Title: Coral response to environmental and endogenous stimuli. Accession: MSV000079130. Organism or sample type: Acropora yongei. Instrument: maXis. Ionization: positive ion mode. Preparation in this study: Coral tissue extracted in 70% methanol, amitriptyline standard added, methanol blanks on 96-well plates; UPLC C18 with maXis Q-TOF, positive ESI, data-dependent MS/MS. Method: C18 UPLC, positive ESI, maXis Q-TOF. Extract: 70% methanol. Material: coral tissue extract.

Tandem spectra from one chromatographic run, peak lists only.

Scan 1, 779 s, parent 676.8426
            mz    rel_int [%]
=============================
       336.926            100
       404.912             43
       472.904             34
       226.951             31
       401.941             27
       270.977             25
       634.874             21
       265.961             21
       158.960             19
       365.241             19
       541.894             16
       337.927             15
       514.863             14
       333.944             13
       370.206             13
       608.900             13
       473.898             12
       362.921             12
       474.900             12
       570.869             11
       339.143             11
       430.908             11

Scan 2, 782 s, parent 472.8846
            mz    rel_int [%]
=============================
       200.953            100
       158.968             77
       226.953             52
       135.003             44
       235.133             37
       202.995             36
       132.985             30
       272.919             30
       131.963             26
       352.957             26
       132.969             25
       150.129             25
       181.956             25
       129.988             25
       243.945             25
       431.249             24
       407.202             23
       407.282             22
       317.167             21
       470.295             21
       471.334             19
       429.371             17

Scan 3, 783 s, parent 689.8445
            mz    rel_int [%]
=============================
       226.950            100
       362.927             61
       488.875             37
       420.884             33
       430.920             26
       336.931             23
       158.966             23
       352.895             22
       566.882             21
       608.877             18
       125.036             17
       174.940             17
       242.921             16
       228.958             16
       404.919             16
       405.918             16
       296.937             15
       266.959             15
       401.943             14
       200.949             14
       294.943             14
       129.984             12

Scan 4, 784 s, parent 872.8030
            mz    rel_int [%]
=============================
       226.951            100
       498.899             25
       362.926             22
       430.912             22
       702.871             21
       566.892             15
       431.917             14
       771.854             12
       770.865             11
       362.972              9
       297.129              9
       801.882              9
       294.934              9
       731.638              9
       838.855              9
       228.955              8
       636.905              8
       227.947              8
       460.305              8
       598.849              8
       605.887              8
       665.871              7

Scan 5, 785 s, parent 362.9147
            mz    rel_int [%]
=============================
       158.963            100
       230.059             29
       226.954             23
       232.059             21
       240.055             17
       242.056             17
        90.978             16
       241.054             15
       148.110             12
       159.969              9
       325.153              9
       176.970              9
       161.022              8
       228.049              8
       160.972              8
       230.034              7
       234.060              7
       217.039              7
       231.065              7
       232.094              7
       228.952              6
       212.045              6

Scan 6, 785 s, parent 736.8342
            mz    rel_int [%]
=============================
       226.951            100
       430.915             45
       362.930             38
       566.891             30
       498.899             25
       702.869             20
       158.964             16
       634.874             16
       294.939             12
       227.960              9
       635.886              8
       431.922              8
        90.979              6
       535.293              6
       566.999              6
       410.272              6
       540.925              6
       663.459              6
       228.961              6
       265.138              6
       496.879              6
       660.848              5

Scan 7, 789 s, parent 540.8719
            mz    rel_int [%]
=============================
       200.951            100
       226.952             35
       158.966             18
       294.942             10
       449.038             10
       174.949             10
       201.956              9
       242.927              7
       508.281              7
       135.005              7
       246.887              7
        90.973              6
       136.003              6
       369.224              6
       227.952              6
       278.909              5
       538.274              5
       337.924              5
       462.390              5
       198.977              5
       262.909              5
       505.248              5

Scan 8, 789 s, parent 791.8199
            mz    rel_int [%]
=============================
       226.949            100
       158.963             39
       362.921             29
       702.863             22
       731.515             20
       540.894             19
       472.898             18
       498.900             17
       430.912             17
       363.932             15
       242.921             14
       226.887             14
       404.923             14
       294.944             13
       559.488             13
       676.863             13
       744.881             13
       556.569             12
       732.513             12
       499.890             12
       566.904             12
       715.906             12

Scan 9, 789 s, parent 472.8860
            mz    rel_int [%]
=============================
       200.951            100
       158.964             38
       242.941             24
       174.943             23
       294.936             19
       226.948             18
        90.973             18
       224.093             18
       431.835             16
       312.150             14
       107.966             14
       380.191             13
       291.090             12
       310.920             12
       331.397             11
       232.051              9
       326.920              9
       242.920              6

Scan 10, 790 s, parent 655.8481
            mz    rel_int [%]
=============================
       226.949            100
       362.929             48
       404.915             43
       608.876             30
       200.950             28
       430.912             26
       158.966             22
       540.891             20
       472.901             19
       336.929             19
       328.245             15
       337.928             13
       242.923             11
       294.936             11
       213.909             10
       268.939             10
       338.939             10
       468.909             10
       626.340             10
       159.966              9
       519.270              9
       334.946              9

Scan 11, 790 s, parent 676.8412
            mz    rel_int [%]
=============================
       200.951            100
       336.924             58
       226.952             43
       362.924             13
       228.960             11
       308.887             11
       106.951             11
       338.931              9
       540.867              8
       268.938              8
       472.903              8
       430.921              8
       337.931              7
       363.927              7
       244.918              6
       227.952              6
       158.963              6
       174.938              5
       656.315              5
       242.926              5
       543.286              5
       201.961              5

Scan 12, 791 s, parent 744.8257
            mz    rel_int [%]
=============================
       200.950            100
       336.926             77
       226.951             72
       430.914             48
       404.915             44
       158.963             38
       242.922             32
       472.909             30
       362.930             27
       294.936             26
       338.934             22
       498.904             22
       448.881             18
       308.902             17
       174.934             17
       539.027             17
       265.957             15
       554.818             15
       582.866             15
       243.921             15
       488.873             14
       561.051             14

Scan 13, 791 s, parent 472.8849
            mz    rel_int [%]
=============================
       200.953            100
       158.964             24
       310.916             12
       141.060             12
       226.953             10
       272.912              9
       344.094              9
       106.948              9
        90.977              8
       242.927              8
       174.940              8
       200.067              8
       265.007              8
       370.134              8
       471.320              6
       287.148              4
       470.724              4

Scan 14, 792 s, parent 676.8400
            mz    rel_int [%]
=============================
       200.951            100
       336.926             56
       226.949             53
       430.913             19
       362.933             16
       158.964             14
       268.937             10
       404.912             10
       405.911              8
       220.929              8
        68.049              7
       540.716              7
       446.873              7
       441.237              7
       242.928              7
       265.971              7
       270.963              7
       447.908              7
       106.953              6
       379.044              6
       666.440              6
       287.138              6

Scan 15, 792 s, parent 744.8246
            mz    rel_int [%]
=============================
       226.950            100
       472.904             85
       158.966             59
       336.924             57
       540.899             50
       430.914             37
       498.910             33
       718.844             30
       362.928             29
       404.914             29
       242.921             28
       608.883             24
       702.859             22
       708.503             22
       472.982             21
       406.930             21
       474.971             20
       576.874             20
       447.903             19
       699.321             18
       431.926             18
       322.870             17

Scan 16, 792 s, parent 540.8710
            mz    rel_int [%]
=============================
       200.951            100
       226.951             36
       158.966             29
       201.952             12
       341.159             12
       202.953             11
       246.944             10
       298.915              8
       475.324              8
       106.951              8
       378.912              7
       405.196              7
       228.955              7
       244.928              7
       268.939              7
       337.936              7
       174.934              6
       312.910              6
       538.783              6
       323.088              6
       420.839              6
       304.890              6

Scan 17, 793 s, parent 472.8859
            mz    rel_int [%]
=============================
       200.952            100
       158.966             50
       324.893             29
       201.961             27
       266.844             26
       292.889             25
       242.920             24
       201.060             22
       224.913             22
       262.925             22
       178.956             21
       174.949             20
       268.942             20
       226.950             19
       310.917             18
       266.925             18
       267.107             18
       337.807             18
       274.878             16
       471.364             14
       159.020             11
       236.927             11

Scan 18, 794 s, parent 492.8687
            mz    rel_int [%]
=============================
       220.934            100
       288.922             65
       158.964             38
        90.976             18
       226.951             18
       200.955             16
       426.964             16
       224.937             15
       247.945             15
       193.081             14
       150.979             14
       286.935             14
       250.938             13
       256.903             13
       286.996             13
       423.112             12
       425.961             12
       216.929             12
       238.941             12
       352.903             12
       411.832             12
       230.925             11

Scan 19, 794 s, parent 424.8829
            mz    rel_int [%]
=============================
       220.933            100
       288.920             17
       158.965             17
       283.119             16
       206.886             15
       254.926             14
       218.918             14
        90.975             13
       352.896             13
       159.963             12
       156.929             10
       225.182             10
       221.067              9
       222.909              9
       375.175              9
       328.097              8
       221.938              6
       416.847              6
       203.908              5
       290.917              4
       292.246              4

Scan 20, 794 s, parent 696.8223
            mz    rel_int [%]
=============================
       288.921            100
       424.901             31
       226.952             23
       560.863             12
       158.965              9
       176.010              9
       255.934              9
       272.935              9
       104.105              9
       418.853              9
       352.897              8
       404.912              8
       227.952              8
       238.941              8
       472.739              8
       290.978              8
       488.924              8
       356.911              7
       492.884              7
       200.955              7
       220.936              7
       239.954              7

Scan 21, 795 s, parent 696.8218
            mz    rel_int [%]
=============================
       288.920            100
       356.910             39
       226.953             39
       424.897             28
       220.936             24
       578.858             18
       311.935             17
       158.964             16
       405.872             16
       422.865             16
       113.030             16
       294.936             16
       623.027             16
       693.311             16
       242.944             15
       272.902             15
       514.821             15
       289.928             15
       262.938             15
       554.865             14
       224.925             14
       679.323             14

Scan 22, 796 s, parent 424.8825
            mz    rel_int [%]
=============================
       220.933            100
       206.926             30
       238.941             20
       288.914             20
       343.906             19
       262.915             17
       266.885             17
       282.904             17
       136.926             16
       275.793             16
       214.926             15
       221.938             15
       324.864             15
       332.219             15
       194.161             14
       221.121             14
       406.839             13
       235.939             13
       354.850             13
       423.365             12
       222.938             12
       423.238             12

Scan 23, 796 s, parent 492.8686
            mz    rel_int [%]
=============================
       288.923            100
       220.936             97
       195.102             21
       226.953             20
       429.724             20
       282.914             17
       230.973             17
       317.102             16
       265.876             16
       219.092             15
       471.191             15
       247.945             15
       292.883             15
        91.984             14
       221.888             14
       238.945             14
       218.877             13
       174.937             13
       294.909             13
       351.185             13
       266.106             13
       357.889             13

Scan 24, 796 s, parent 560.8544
            mz    rel_int [%]
=============================
       220.933            100
       288.921             76
       356.909             18
       158.960             16
       221.935             16
       511.143             16
       317.872             15
       120.068             15
       204.956             14
       300.904             14
       400.852             13
       240.954             13
       285.104             13
       354.884             13
       538.847             13
       381.842             12
       408.917             12
       431.996             12
       488.885             12
       388.842             11
       194.933             11
       214.909             11
